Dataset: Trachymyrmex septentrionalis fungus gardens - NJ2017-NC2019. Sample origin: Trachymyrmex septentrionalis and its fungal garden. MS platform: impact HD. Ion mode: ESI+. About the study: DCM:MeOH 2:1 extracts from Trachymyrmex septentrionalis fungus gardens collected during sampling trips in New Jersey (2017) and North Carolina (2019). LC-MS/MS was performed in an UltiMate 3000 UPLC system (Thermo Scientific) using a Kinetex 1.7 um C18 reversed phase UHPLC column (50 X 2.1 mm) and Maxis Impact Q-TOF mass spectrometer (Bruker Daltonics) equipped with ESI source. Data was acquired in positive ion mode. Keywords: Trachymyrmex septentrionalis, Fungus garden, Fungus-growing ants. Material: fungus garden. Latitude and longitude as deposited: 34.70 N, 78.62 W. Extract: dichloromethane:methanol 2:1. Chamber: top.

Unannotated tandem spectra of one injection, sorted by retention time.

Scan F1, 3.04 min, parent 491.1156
mz, I(rel)
109.0372, 135
253.1091, 149
323.0463, 820
324.0492, 201
341.0570, 999
342.0591, 167
349.0668, 131
353.0566, 729
363.0791, 268
371.0675, 452
377.0592, 490
378.0598, 118
395.0693, 343
401.0603, 233
419.0702, 316
437.0823, 300
455.0918, 137
489.3168, 220

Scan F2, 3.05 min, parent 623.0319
mz, I(rel)
289.9323, 69
325.1521, 52
331.9445, 114
339.1678, 50
351.9519, 61
353.9468, 54
367.1666, 52
393.9650, 208
413.9709, 107
415.9671, 125
455.9825, 157
457.9786, 50
475.9901, 202
477.9857, 296
540.0035, 898
541.0062, 105
558.0150, 303
623.0315, 999

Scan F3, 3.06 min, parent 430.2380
mz, I(rel)
81.0385, 33
84.0499, 38
99.0158, 61
102.0628, 64
115.0123, 128
123.0912, 147
159.0437, 360
160.0470, 30
176.0719, 36
216.1065, 999
217.1098, 138
242.1239, 56
430.2386, 95

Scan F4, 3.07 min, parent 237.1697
mz, I(rel)
81.0394, 254
91.0241, 312
93.0405, 501
95.0567, 775
105.0421, 853
107.0578, 815
109.0386, 243
109.0736, 464
119.0596, 416
121.0753, 900
133.0774, 534
135.0577, 192
145.0797, 204
149.0723, 267
159.0948, 269
163.0537, 190
175.0926, 190
177.1444, 999

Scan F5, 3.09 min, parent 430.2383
mz, I(rel)
81.0387, 36
84.0500, 31
99.0156, 69
102.0630, 59
115.0123, 141
123.0914, 166
124.0951, 22
159.0436, 366
160.0487, 33
176.0714, 34
216.1064, 999
217.1090, 131
242.1239, 56
430.2391, 87

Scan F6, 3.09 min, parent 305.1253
mz, I(rel)
81.0391, 289
93.0402, 281
95.0564, 343
105.0427, 469
107.0585, 435
109.0744, 337
119.0596, 426
121.0749, 346
123.0556, 366
125.0705, 519
133.0770, 372
139.0503, 302
145.0782, 430
147.0936, 349
149.0730, 361
159.0945, 327
163.0922, 449
305.1259, 999

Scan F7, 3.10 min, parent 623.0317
mz, I(rel)
289.9338, 51
307.1416, 76
325.1531, 45
331.9450, 104
337.1540, 51
339.1686, 82
351.9523, 82
393.9637, 201
413.9715, 119
415.9674, 120
455.9826, 183
457.9805, 66
475.9912, 213
477.9864, 332
540.0047, 789
541.0065, 96
558.0143, 273
623.0321, 999

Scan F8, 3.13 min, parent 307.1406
mz, I(rel)
81.0384, 78
93.0404, 61
95.0559, 65
105.0415, 55
107.0572, 52
119.0601, 67
121.0750, 57
123.0551, 54
131.0595, 55
145.0784, 92
147.0573, 58
159.0945, 46
161.0758, 46
173.0750, 49
185.0759, 55
289.1310, 81
305.1247, 62
307.1406, 999

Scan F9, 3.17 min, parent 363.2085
mz, I(rel)
131.0610, 308
143.0623, 284
145.0777, 433
159.0949, 295
171.0966, 300
173.0758, 722
187.0927, 416
191.0879, 365
197.1147, 332
211.0952, 307
215.1261, 341
227.1275, 999
239.1640, 477
267.1617, 877
269.1400, 394
285.1727, 749
309.1739, 590
327.1852, 468

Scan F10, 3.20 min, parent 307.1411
mz, I(rel)
93.0396, 135
105.0423, 177
107.0580, 177
109.0744, 135
119.0585, 127
123.0544, 145
131.0620, 163
133.0772, 128
135.0557, 156
137.0727, 133
143.0632, 140
145.0771, 176
151.0528, 149
161.0756, 154
288.1830, 451
289.1863, 168
305.1227, 156
307.1416, 999

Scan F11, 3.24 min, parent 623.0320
mz, I(rel)
289.9319, 48
331.9440, 94
351.1693, 54
351.9531, 62
353.9472, 40
393.9637, 179
413.9717, 95
415.9671, 99
455.9824, 153
457.9807, 54
475.9886, 178
477.9861, 302
540.0045, 821
541.0072, 95
558.0157, 245
623.0318, 999

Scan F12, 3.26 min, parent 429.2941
mz, I(rel)
81.0380, 330
99.0513, 311
109.0371, 327
109.0742, 423
121.0749, 287
123.0556, 277
133.0769, 292
137.0730, 267
145.0785, 329
149.0736, 335
153.0695, 254
161.0738, 306
165.0705, 366
173.0764, 428
183.0856, 317
427.2256, 350
427.2593, 426
429.2935, 999

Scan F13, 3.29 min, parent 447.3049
mz, I(rel)
81.0384, 574
95.0562, 606
107.0581, 900
109.0378, 805
109.0739, 753
119.0596, 646
123.0554, 636
135.0562, 652
145.0785, 697
149.0741, 740
159.0943, 629
161.0759, 999
163.0905, 693
165.0703, 983
173.0756, 605
183.0853, 591
191.0875, 568
267.1083, 707

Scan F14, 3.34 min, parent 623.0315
mz, I(rel)
269.9239, 43
289.9304, 52
331.9431, 90
351.9519, 61
353.9477, 40
373.9593, 40
393.9633, 171
413.9703, 103
415.9667, 99
455.9826, 163
457.9786, 47
475.9900, 169
477.9859, 319
540.0046, 833
541.0077, 80
558.0151, 266
621.3185, 40
623.0323, 999

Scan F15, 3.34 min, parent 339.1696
mz, I(rel)
105.0419, 328
107.0578, 394
119.0597, 306
121.0757, 305
123.0552, 261
131.0605, 280
133.0762, 307
135.0561, 318
139.0514, 281
145.0775, 237
147.0947, 243
153.0684, 247
157.0793, 277
161.0751, 316
167.0854, 262
337.1521, 536
337.1910, 256
339.1693, 999

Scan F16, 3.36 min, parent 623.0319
mz, I(rel)
269.9258, 43
289.9313, 55
290.9152, 48
331.9450, 103
351.9495, 68
353.9467, 45
393.9644, 187
413.9703, 131
415.9668, 106
455.9835, 149
457.9792, 55
475.9911, 180
477.9852, 305
540.0040, 869
541.0057, 90
558.0172, 273
621.2929, 59
623.0322, 999

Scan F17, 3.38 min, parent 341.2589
mz, I(rel)
81.0382, 563
93.0406, 631
95.0565, 648
105.0421, 629
107.0577, 827
109.0374, 533
109.0733, 647
111.0530, 803
119.0601, 610
121.0756, 999
123.0548, 530
135.0565, 556
135.0930, 563
145.0773, 524
149.0737, 594
161.0748, 636
163.0903, 922
339.1702, 625

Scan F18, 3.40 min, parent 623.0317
mz, I(rel)
269.9238, 39
289.9325, 49
331.9444, 104
351.9518, 59
365.1837, 48
393.9650, 191
413.9701, 105
415.9671, 100
455.9817, 168
457.9782, 58
475.9909, 195
477.9859, 304
478.9810, 39
540.0044, 839
541.0071, 78
558.0156, 268
621.3118, 56
623.0320, 999

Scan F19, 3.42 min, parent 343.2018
mz, I(rel)
93.0404, 598
95.0570, 707
107.0586, 851
111.0531, 751
119.0594, 585
121.0756, 682
123.0549, 510
125.0704, 500
131.0616, 502
133.0774, 631
135.0941, 501
139.0516, 488
145.0776, 674
149.0726, 680
163.0899, 999
165.0699, 707
167.0862, 658
209.1008, 660

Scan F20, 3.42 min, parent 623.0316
mz, I(rel)
289.9326, 52
329.9476, 45
331.9448, 100
351.9518, 70
353.9480, 37
393.9645, 181
413.9704, 126
415.9680, 119
455.9832, 151
457.9778, 54
475.9905, 202
477.9863, 306
478.9890, 41
540.0046, 876
541.0056, 96
558.0145, 297
621.3243, 41
623.0317, 999

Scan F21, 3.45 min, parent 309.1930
mz, I(rel)
81.0381, 90
95.0560, 128
105.0418, 135
107.0577, 149
109.0378, 125
119.0597, 113
121.0752, 92
131.0605, 192
137.0351, 207
145.0776, 117
149.0729, 105
157.0789, 110
159.0598, 90
159.0952, 119
187.0933, 102
291.1815, 112
307.1393, 102
309.1925, 999

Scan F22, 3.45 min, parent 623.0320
mz, I(rel)
287.9357, 41
289.9332, 55
309.1946, 58
331.9442, 76
335.1375, 40
351.9504, 63
393.9644, 192
413.9713, 117
415.9658, 110
455.9830, 139
457.9785, 56
475.9890, 172
477.9861, 326
540.0038, 901
541.0070, 92
558.0148, 256
621.3306, 72
623.0324, 999

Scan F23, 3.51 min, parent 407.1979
mz, I(rel)
107.0579, 109
109.0736, 88
119.0591, 122
121.0752, 96
125.0704, 83
131.0611, 84
133.0761, 110
135.0564, 126
149.0728, 102
159.0948, 117
161.0733, 117
165.0711, 105
171.0965, 87
251.1112, 208
389.1881, 135
405.1822, 493
405.2181, 190
407.1978, 999

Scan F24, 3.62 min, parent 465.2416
mz, I(rel)
107.0587, 63
119.0595, 65
121.0751, 84
123.0548, 75
133.0767, 74
135.0557, 69
145.0779, 102
149.0745, 104
151.0524, 59
157.0783, 63
159.0942, 87
161.0754, 76
163.0529, 60
165.0705, 64
173.0759, 73
403.2040, 68
463.2266, 698
465.2419, 999

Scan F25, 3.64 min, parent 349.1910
mz, I(rel)
107.0574, 470
121.0753, 273
131.0609, 288
133.0762, 338
145.0788, 517
147.0941, 363
157.0786, 330
159.0951, 336
161.0737, 265
169.0813, 274
171.0975, 364
173.1120, 329
175.0911, 283
187.0909, 333
305.1627, 453
333.1955, 323
347.1724, 377
349.1894, 999

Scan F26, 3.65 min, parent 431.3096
mz, I(rel)
107.0581, 634
109.0374, 784
109.0742, 949
119.0603, 673
121.0750, 660
123.0539, 627
125.0705, 491
131.0609, 524
133.0770, 999
147.0944, 571
149.0733, 674
157.0784, 742
159.0951, 661
161.0754, 574
163.0906, 532
171.0968, 489
175.0923, 842
183.0845, 489

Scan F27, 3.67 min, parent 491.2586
mz, I(rel)
107.0576, 163
109.0739, 151
119.0593, 134
121.0754, 214
133.0770, 185
135.0561, 170
135.0935, 149
145.0780, 171
147.0932, 133
159.0951, 232
161.0754, 132
173.1122, 148
177.0711, 130
187.1297, 134
475.2637, 143
489.2422, 509
489.3546, 534
491.2579, 999

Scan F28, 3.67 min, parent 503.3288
mz, I(rel)
107.0574, 426
109.0737, 429
119.0594, 591
121.0756, 528
133.0772, 469
135.0559, 542
145.0778, 496
159.0956, 647
161.1104, 419
173.1130, 505
175.0923, 429
177.0703, 419
185.1136, 514
483.3063, 509
485.3212, 660
501.2799, 587
501.3155, 729
503.3334, 999

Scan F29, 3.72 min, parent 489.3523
mz, I(rel)
107.0577, 355
109.0738, 332
121.0755, 449
123.0546, 336
133.0770, 507
135.0923, 436
145.0778, 447
147.0941, 382
159.0947, 395
161.0745, 378
173.1125, 452
175.1288, 427
185.1125, 336
187.1294, 628
205.1407, 422
453.3316, 501
487.3379, 695
489.3534, 999

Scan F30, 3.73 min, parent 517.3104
mz, I(rel)
107.0573, 339
109.0742, 368
121.0752, 381
123.0550, 441
145.0784, 454
147.0932, 345
147.9822, 415
149.0731, 391
159.0950, 465
161.0744, 431
175.1279, 344
189.1087, 347
193.1038, 541
205.1035, 338
481.2890, 491
499.2992, 347
515.2919, 811
517.3131, 999

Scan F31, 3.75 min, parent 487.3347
mz, I(rel)
107.0583, 53
109.0740, 41
119.0592, 53
121.0754, 48
133.0771, 61
135.0926, 46
145.0785, 66
147.0950, 53
149.0734, 43
159.0956, 70
161.1116, 51
163.0896, 45
165.0708, 41
173.1124, 73
187.1297, 60
469.3264, 168
470.3308, 56
487.3389, 999

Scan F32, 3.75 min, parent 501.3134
mz, I(rel)
119.0590, 73
133.0765, 76
135.0926, 82
137.0724, 80
145.0790, 100
147.0937, 86
149.0737, 75
159.0948, 76
161.1110, 82
171.0956, 72
173.1125, 141
175.0923, 70
187.1286, 81
465.2961, 71
483.3071, 174
485.3203, 73
499.3009, 140
501.3176, 999

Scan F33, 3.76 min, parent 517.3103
mz, I(rel)
107.0578, 537
109.0749, 406
119.0589, 482
121.0760, 380
131.0612, 432
133.0777, 476
145.0786, 529
153.0686, 436
159.0958, 451
161.1110, 440
163.0914, 368
171.0958, 426
173.1118, 414
177.0708, 367
205.1042, 369
481.2927, 412
515.2627, 783
515.2908, 999

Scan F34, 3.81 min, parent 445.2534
mz, I(rel)
95.0564, 509
113.0691, 516
119.0594, 671
121.0756, 582
131.0616, 590
133.0767, 999
145.0778, 681
149.0726, 498
157.0793, 661
159.0944, 670
161.1118, 507
171.0959, 492
173.1123, 722
177.0716, 485
203.0891, 467
227.1632, 510
245.1753, 826
273.1707, 587

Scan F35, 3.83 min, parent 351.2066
mz, I(rel)
93.0405, 686
105.0410, 587
107.0582, 580
109.0743, 593
121.0761, 504
131.0614, 599
133.0758, 667
135.0555, 500
145.0783, 649
147.0942, 718
149.0730, 527
163.0895, 514
171.0957, 999
187.0928, 497
197.1136, 512
257.1767, 873
349.1901, 917
351.2035, 762

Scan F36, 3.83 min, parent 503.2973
mz, I(rel)
107.0583, 412
119.0596, 455
121.0750, 450
131.0610, 510
133.0773, 545
135.0572, 426
145.0788, 421
149.0739, 534
159.0946, 484
161.0752, 409
165.0692, 414
171.0963, 388
173.1116, 557
467.3114, 465
483.3079, 405
501.2792, 786
501.3133, 999
503.2903, 681

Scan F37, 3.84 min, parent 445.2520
mz, I(rel)
81.0382, 544
95.0566, 703
105.0425, 558
107.0568, 807
109.0736, 832
121.0754, 788
123.0551, 524
131.0611, 675
133.0768, 999
135.0929, 620
145.0784, 763
147.0939, 793
157.0803, 605
159.0955, 605
171.0971, 538
173.1120, 771
177.0716, 675
187.1286, 628

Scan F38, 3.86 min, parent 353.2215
mz, I(rel)
93.0401, 103
105.0420, 101
107.0579, 114
119.0592, 150
121.0752, 118
131.0604, 133
133.0767, 137
135.0559, 107
145.0785, 168
149.0753, 113
157.0780, 107
159.0945, 120
161.1107, 107
163.0905, 122
165.0701, 101
351.1754, 136
351.2060, 176
353.2209, 999

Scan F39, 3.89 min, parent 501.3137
mz, I(rel)
107.0581, 99
119.0593, 81
121.0751, 92
125.9968, 88
133.0772, 98
135.0933, 96
145.0787, 84
147.0943, 87
159.0957, 95
173.1123, 135
187.1292, 89
201.1455, 82
464.2806, 122
465.2868, 104
467.3092, 115
483.3086, 130
499.3006, 99
501.3179, 999

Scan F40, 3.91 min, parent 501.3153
mz, I(rel)
109.0731, 103
119.0595, 104
121.0760, 89
133.0765, 119
145.0780, 87
147.0942, 97
159.0949, 94
161.1104, 99
173.1124, 197
175.1279, 103
187.1296, 98
231.1223, 94
464.2789, 89
467.3145, 105
483.3070, 187
499.2633, 94
499.3010, 117
501.3182, 999

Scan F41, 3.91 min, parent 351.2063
mz, I(rel)
105.0422, 430
107.0571, 381
119.0587, 308
121.0752, 349
131.0611, 324
133.0758, 391
135.0568, 318
137.0711, 309
145.0776, 465
147.0572, 451
147.0947, 600
149.0735, 395
157.0794, 310
159.0949, 510
173.1122, 441
199.1292, 384
349.1912, 406
351.2039, 999

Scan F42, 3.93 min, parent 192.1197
mz, I(rel)
65.0056, 28
91.0246, 615
92.0294, 35
109.0382, 125
118.0401, 35
119.0234, 999
120.0270, 57
192.1198, 82

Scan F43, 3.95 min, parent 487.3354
mz, I(rel)
107.0580, 194
109.0738, 176
119.0594, 153
121.0754, 208
133.0766, 218
135.0926, 161
145.0781, 152
147.0940, 181
159.0948, 178
161.1112, 179
173.1133, 171
175.1274, 163
187.1288, 231
401.2632, 152
453.3313, 212
469.3272, 267
485.3229, 169
487.3385, 999

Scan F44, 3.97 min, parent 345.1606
mz, I(rel)
107.0573, 48
143.0623, 64
145.0413, 72
155.0632, 88
157.0795, 189
177.0350, 165
197.0784, 55
203.0892, 103
217.0692, 999
218.0734, 127
229.0704, 124
235.1320, 52
243.0873, 189
244.0900, 45
253.1447, 166
299.1535, 113
331.1805, 56
345.1603, 117

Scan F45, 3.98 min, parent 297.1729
mz, I(rel)
107.0575, 232
131.0619, 254
143.0625, 277
145.0784, 999
155.0642, 245
157.0798, 194
169.0792, 216
171.0963, 253
181.0814, 406
182.0879, 234
195.0990, 831
196.1039, 196
209.1153, 347
236.1392, 589
237.1488, 311
251.1639, 341
282.1487, 409
297.1735, 290

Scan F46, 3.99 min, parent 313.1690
mz, I(rel)
129.0451, 49
131.0610, 115
143.0631, 49
145.0415, 94
145.0780, 54
157.0794, 85
159.0588, 999
160.0624, 104
169.0807, 63
185.0769, 440
186.0806, 56
195.0991, 55
197.0778, 105
211.0947, 192
237.1115, 45
252.1367, 135
267.1613, 75
313.1691, 360

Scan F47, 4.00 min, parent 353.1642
mz, I(rel)
93.0400, 243
105.0416, 325
109.0738, 264
119.0604, 257
121.0754, 283
131.0601, 252
135.0563, 353
145.0784, 286
147.0944, 258
157.0784, 292
159.0954, 423
163.0891, 240
173.1115, 512
185.1123, 233
201.1105, 267
269.1770, 371
351.2063, 428
353.1643, 999

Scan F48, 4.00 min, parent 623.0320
mz, I(rel)
185.0773, 143
289.9320, 42
313.1689, 379
314.1742, 54
331.9445, 74
351.9514, 74
393.9637, 187
413.9724, 111
415.9659, 108
455.9840, 152
475.9908, 205
477.9865, 324
540.0040, 828
541.0074, 91
558.0155, 271
620.3521, 42
621.3538, 126
623.0317, 999

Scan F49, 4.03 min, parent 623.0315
mz, I(rel)
289.9320, 45
329.9474, 36
331.9444, 102
351.9516, 66
353.9449, 37
393.9633, 184
413.9716, 91
415.9647, 103
455.9818, 162
457.9784, 61
475.9907, 174
477.9856, 317
540.0045, 786
541.0050, 90
558.0150, 266
620.3498, 57
621.3508, 118
623.0314, 999

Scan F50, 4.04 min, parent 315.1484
mz, I(rel)
131.0608, 33
145.0421, 52
157.0434, 95
159.0586, 79
171.0600, 124
173.0407, 26
185.0768, 33
187.0564, 999
188.0605, 140
197.0779, 31
199.0575, 173
203.0898, 76
209.1150, 30
213.0744, 224
214.0768, 32
227.1272, 55
269.1416, 51
315.1492, 43

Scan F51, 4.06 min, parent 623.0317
mz, I(rel)
289.9334, 48
331.9453, 97
351.9531, 66
393.9642, 194
395.9584, 42
413.9711, 118
415.9673, 115
455.9831, 156
457.9781, 56
475.9904, 191
477.9856, 315
540.0048, 871
541.0063, 86
558.0147, 264
620.3456, 55
621.3245, 89
621.3616, 114
623.0319, 999

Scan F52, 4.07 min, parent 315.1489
mz, I(rel)
145.0416, 63
149.0733, 78
157.0432, 96
159.0590, 48
171.0603, 111
173.0395, 36
175.0914, 37
187.0565, 999
188.0596, 105
197.1137, 44
199.0573, 180
211.1312, 37
213.0743, 230
227.1265, 51
253.1817, 59
269.1408, 47
271.1923, 63
315.1484, 62

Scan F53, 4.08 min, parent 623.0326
mz, I(rel)
125.9660, 50
289.9318, 77
331.9445, 113
351.9527, 74
393.9641, 215
413.9695, 131
415.9663, 118
455.9830, 193
457.9788, 68
475.9895, 184
477.9859, 388
540.0047, 965
541.0063, 105
558.0159, 310
620.3469, 63
621.3340, 102
621.3579, 105
623.0324, 999

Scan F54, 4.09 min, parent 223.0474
mz, I(rel)
91.0264, 57
97.0003, 74
109.0014, 100
119.0585, 102
129.0430, 40
147.0584, 48
151.0017, 58
165.0700, 50
169.0121, 104
190.9827, 483
191.9831, 100
192.9798, 50
196.9559, 53
207.0140, 563
208.9945, 999
209.9957, 77
210.9932, 86
214.9709, 45

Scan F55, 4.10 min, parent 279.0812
mz, I(rel)
171.0154, 24
173.0312, 122
183.0164, 25
201.0285, 999
202.0321, 104
219.0408, 698
220.0444, 91
279.0812, 838

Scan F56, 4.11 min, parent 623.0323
mz, I(rel)
269.9233, 48
289.9310, 64
331.9441, 111
351.9538, 59
353.9477, 54
393.9642, 220
413.9717, 116
415.9670, 113
455.9821, 181
457.9795, 58
475.9907, 184
477.9860, 355
540.0045, 842
541.0072, 78
558.0151, 286
620.3479, 44
621.3540, 107
623.0320, 999

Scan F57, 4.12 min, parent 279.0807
mz, I(rel)
171.0157, 24
173.0313, 131
201.0285, 999
202.0318, 102
219.0406, 710
220.0438, 73
279.0809, 790

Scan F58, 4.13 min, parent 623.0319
mz, I(rel)
289.9336, 57
331.9456, 106
351.9519, 79
393.9644, 212
395.9598, 43
413.9707, 120
415.9669, 132
455.9841, 176
457.9786, 66
475.9908, 206
477.9851, 346
478.9850, 45
540.0044, 876
541.0082, 97
558.0159, 332
620.3504, 64
621.3512, 95
623.0325, 999

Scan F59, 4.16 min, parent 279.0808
mz, I(rel)
79.0218, 59
81.0385, 90
93.0406, 78
105.0415, 61
119.0598, 61
131.0599, 83
133.0775, 67
145.0780, 61
147.0956, 61
157.0787, 53
159.0925, 54
161.0725, 68
173.0306, 165
201.0285, 999
202.0307, 115
219.0405, 809
220.0448, 82
279.0805, 812

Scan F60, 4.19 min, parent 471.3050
mz, I(rel)
95.0559, 611
107.0583, 766
119.0602, 641
123.0913, 877
133.0772, 999
135.0921, 478
137.1080, 463
145.0777, 785
147.0933, 794
149.0730, 520
159.0947, 763
161.1115, 501
171.0958, 539
173.1130, 713
177.0701, 539
187.1279, 684
469.2841, 647
469.3282, 553
